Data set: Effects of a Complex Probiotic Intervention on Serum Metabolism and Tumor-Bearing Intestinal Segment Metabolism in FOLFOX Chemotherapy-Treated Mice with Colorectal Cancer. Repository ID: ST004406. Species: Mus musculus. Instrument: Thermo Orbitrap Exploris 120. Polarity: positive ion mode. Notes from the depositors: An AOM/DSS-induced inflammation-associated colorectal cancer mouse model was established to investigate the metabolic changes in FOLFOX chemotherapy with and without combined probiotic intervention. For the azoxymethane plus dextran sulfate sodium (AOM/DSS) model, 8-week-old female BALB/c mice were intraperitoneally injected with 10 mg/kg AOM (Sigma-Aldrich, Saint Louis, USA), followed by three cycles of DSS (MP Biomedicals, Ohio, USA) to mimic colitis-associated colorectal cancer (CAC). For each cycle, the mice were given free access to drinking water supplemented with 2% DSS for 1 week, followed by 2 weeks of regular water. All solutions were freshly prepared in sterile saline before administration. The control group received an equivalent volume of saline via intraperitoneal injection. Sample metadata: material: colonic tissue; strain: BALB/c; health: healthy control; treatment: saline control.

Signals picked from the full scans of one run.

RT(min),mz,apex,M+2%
2.96,198.061,2.2e6,-
2.96,226.105,2.0e6,-
2.96,85.030,1.9e6,-
2.96,239.087,1.6e6,-
2.96,145.049,1.4e6,-
2.96,171.149,9.7e5,-
2.96,274.049,9.2e5,-
2.96,85.028,8.9e5,-
2.96,246.145,7.4e5,-
2.96,255.065,7.2e5,-
2.96,100.113,6.6e5,-
2.96,313.058,6.4e5,-
2.97,305.207,2.0e6,-
2.97,323.039,1.9e6,-
2.97,323.217,1.6e6,-
2.97,144.102,1.1e6,-
2.97,329.032,9.2e5,-
2.97,237.181,8.4e5,-
2.97,117.068,7.8e5,-
2.97,182.032,4.6e5,-
2.97,307.064,4.4e5,-
2.97,225.207,3.1e5,-
2.97,206.077,3.0e5,-
2.97,102.088,2.7e5,-
2.97,307.044,2.2e5,-
2.97,197.139,2.1e5,-
2.98,201.934,7.6e5,-
2.98,176.008,3.7e5,-
2.99,160.901,2.8e6,-
2.99,196.952,4.2e5,-
2.99,350.896,4.1e5,-
2.99,174.123,3.8e5,-
2.99,120.966,3.0e5,-
2.99,296.927,2.7e5,-
3.00,140.047,3.2e6,-
3.00,278.952,2.9e6,27
3.00,376.929,2.5e6,35
3.00,218.943,2.4e6,-
3.00,294.929,1.7e6,-
3.00,289.959,1.7e6,-
3.00,156.042,1.4e6,-
3.00,392.906,1.3e6,-
3.00,183.005,1.3e6,-
3.00,193.980,1.2e6,-
3.00,139.914,1.0e6,-
3.00,193.998,6.4e5,-
3.00,274.910,6.2e5,-
3.00,389.935,6.1e5,-
3.00,345.925,5.2e5,-
3.00,427.871,4.8e5,-
3.00,279.110,3.9e5,-
3.00,193.961,3.2e5,-
3.00,142.045,2.5e5,-
3.00,312.902,2.3e5,-
3.01,316.920,2.9e6,23
3.01,387.936,1.9e6,-
3.01,474.906,8.8e5,44
3.01,485.913,8.3e5,-
3.01,583.890,5.9e5,-
3.01,356.855,5.8e5,-
3.01,112.896,5.5e5,-
3.01,454.832,5.2e5,-
3.01,868.669,4.2e5,-
3.01,394.904,3.1e5,-
3.01,189.967,2.8e5,-
3.01,381.159,2.7e5,-
3.01,293.858,2.4e5,-
3.01,968.623,2.4e5,-
3.01,264.928,2.3e5,-
3.01,456.830,2.2e5,-
3.01,476.782,2.0e5,-
3.01,114.893,1.9e5,-
3.01,357.159,1.9e5,-
3.02,532.845,3.4e6,-
3.02,192.906,2.8e6,-
3.02,238.913,2.8e6,-
3.02,584.814,2.7e6,-
3.02,824.779,2.7e6,-
3.02,434.867,2.7e6,-
3.02,962.681,2.6e6,-
3.02,318.878,2.2e6,-
3.02,960.691,2.0e6,-
3.02,414.897,1.9e6,30
3.02,388.860,1.3e6,-
3.02,586.813,1.2e6,-
3.02,334.874,1.2e6,-
3.02,140.936,1.1e6,-
3.02,512.874,1.1e6,-
3.02,166.951,1.0e6,-
3.02,728.762,1.0e6,-
3.02,865.699,9.9e5,-
3.02,376.826,9.5e5,-
3.02,220.901,8.6e5,-
3.02,804.672,8.6e5,-
3.02,122.924,8.2e5,-
3.02,624.750,8.2e5,-
3.02,610.851,8.2e5,-
3.02,717.740,7.3e5,-
3.02,514.833,6.4e5,-
3.02,787.686,6.4e5,-
3.02,650.787,5.7e5,-
3.02,320.876,5.4e5,-
3.02,490.833,5.4e5,-
3.02,237.892,5.3e5,-
3.02,722.726,5.2e5,-
3.02,335.868,5.1e5,-
3.02,416.856,4.8e5,-
3.02,710.792,4.6e5,-
3.02,514.872,4.5e5,-
3.02,390.858,4.1e5,-
3.02,612.812,4.0e5,-
3.02,433.845,4.0e5,-
3.02,588.860,3.6e5,-
3.02,362.904,3.5e5,-
3.02,588.811,3.4e5,-
3.02,516.832,3.4e5,-
3.02,138.919,3.3e5,-
3.02,552.809,3.2e5,-
3.02,334.918,3.1e5,-
3.02,308.850,2.9e5,-
3.02,79.990,2.6e5,-
3.02,614.812,2.2e5,-
3.02,808.767,2.2e5,-
3.02,712.790,2.1e5,-
3.02,77.928,2.0e5,-
3.02,70.087,1.9e5,-
3.02,672.857,1.9e5,-
3.02,492.882,1.9e5,-
3.03,630.782,2.5e6,50
3.03,668.737,1.8e6,-
3.03,768.701,1.7e6,-
3.03,866.689,1.6e6,-
3.03,608.718,1.1e6,-
3.03,767.718,9.1e5,-
3.03,806.655,8.8e5,-
3.03,526.773,8.5e5,-
3.03,474.803,8.4e5,-
3.03,610.720,6.9e5,-
3.03,194.905,6.6e5,-
3.03,490.883,6.5e5,-
3.03,432.851,6.4e5,-
3.03,534.805,6.4e5,-
3.03,966.644,6.2e5,-
3.03,706.695,5.9e5,-
3.03,294.879,5.4e5,-
3.03,788.676,4.4e5,-
3.03,738.699,4.2e5,-
3.03,965.660,4.1e5,-
3.03,906.624,3.3e5,-
3.03,670.859,3.1e5,-
3.03,574.880,2.8e5,-
3.03,334.865,2.7e5,-
3.03,536.784,2.1e5,-
3.03,432.792,1.9e5,-
3.03,208.014,1.9e5,-
3.04,472.785,2.9e6,37
3.04,428.796,2.6e6,40
3.04,180.871,2.0e6,-
3.04,274.852,1.6e6,-
3.04,532.805,1.3e6,-
3.04,374.809,1.2e6,-
3.04,570.760,1.2e6,42
3.04,670.719,8.2e5,-
3.04,510.741,6.7e5,-
3.04,378.842,6.7e5,-
3.04,182.888,6.5e5,-
3.04,280.865,4.9e5,-
3.04,572.883,4.7e5,-
3.04,376.807,4.1e5,-
3.04,512.740,3.7e5,-
3.04,730.741,3.7e5,-
3.04,184.885,3.3e5,-
3.04,220.941,3.2e5,-
3.04,334.815,2.5e5,-
3.04,375.803,2.5e5,-
3.04,566.707,2.4e5,-
3.04,574.742,2.2e5,-
3.04,282.862,2.2e5,-
3.04,771.671,2.2e5,-
3.04,411.876,1.9e5,-
3.06,412.764,2.7e6,39
3.06,86.909,2.1e6,-
3.06,474.764,1.2e6,-
3.06,632.761,1.1e6,47
3.06,634.741,8.1e5,-
3.06,534.784,6.6e5,-
3.06,572.738,5.6e5,-
3.06,672.698,5.5e5,-
3.06,476.763,5.4e5,-
3.06,276.850,5.1e5,-
3.06,222.823,4.9e5,-
3.06,336.853,3.0e5,-
3.06,550.677,2.7e5,-
3.06,224.821,2.5e5,-
3.06,468.731,2.4e5,-
3.06,331.209,2.0e5,-
3.07,276.831,8.9e5,-
3.07,674.675,5.9e5,-
3.07,636.719,5.0e5,-
3.07,378.786,5.0e5,-
